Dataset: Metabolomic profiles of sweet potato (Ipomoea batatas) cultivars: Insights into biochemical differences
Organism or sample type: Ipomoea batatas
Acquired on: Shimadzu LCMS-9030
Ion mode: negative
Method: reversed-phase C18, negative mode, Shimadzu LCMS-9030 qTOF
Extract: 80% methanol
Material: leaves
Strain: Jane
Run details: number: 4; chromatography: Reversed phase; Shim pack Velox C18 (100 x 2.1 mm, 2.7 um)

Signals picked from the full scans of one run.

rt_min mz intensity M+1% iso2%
6.72 579.4748 2.7e3 98 -
6.72 593.7925 1.3e3 - -
6.73 579.1269 3.9e3 - -
6.73 578.8516 3.5e3 104 -
6.73 580.0621 2.1e3 - -
6.73 594.8483 1.7e3 - -
6.73 579.6223 1.3e3 - -
6.73 593.8620 1.9e3 106 -
6.73 594.9628 1.5e3 - -
6.73 595.3907 1.3e3 - -
6.73 577.9721 4.3e3 93 -
6.73 579.0204 4.1e3 - -
6.73 578.5631 3.3e3 132 -
6.73 594.0038 1.7e3 - -
6.73 576.3319 1.4e3 - -
6.73 576.7445 1.3e3 - -
6.74 579.8689 2.5e3 - -
6.74 580.5833 1.2e3 - -
6.74 694.2023 4.2e3 - -
6.74 593.9662 1.9e3 - -
6.74 581.0057 1.7e3 60 -
6.74 593.7490 1.2e3 - -
6.74 594.8158 1.2e3 51 -
6.74 579.0917 4.1e3 - -
6.74 578.7015 3.6e3 - -
6.74 578.6199 3.2e3 - -
6.74 577.8774 2.1e3 - -
6.74 580.5478 1.4e3 - -
6.74 594.9311 1.3e3 - -
6.75 577.7144 4.4e3 - -
6.75 579.0538 4.2e3 - -
6.75 578.9342 3.9e3 - -
6.75 629.2283 3.8e3 43 -
6.75 578.6719 2.1e3 - -
6.75 593.6536 1.1e3 - -
6.75 579.2125 2.5e3 - -
6.75 580.0030 2.1e3 - -
6.75 593.7795 1.5e3 106 -
6.75 593.5685 1.3e3 - -
6.76 577.6263 3.7e3 - -
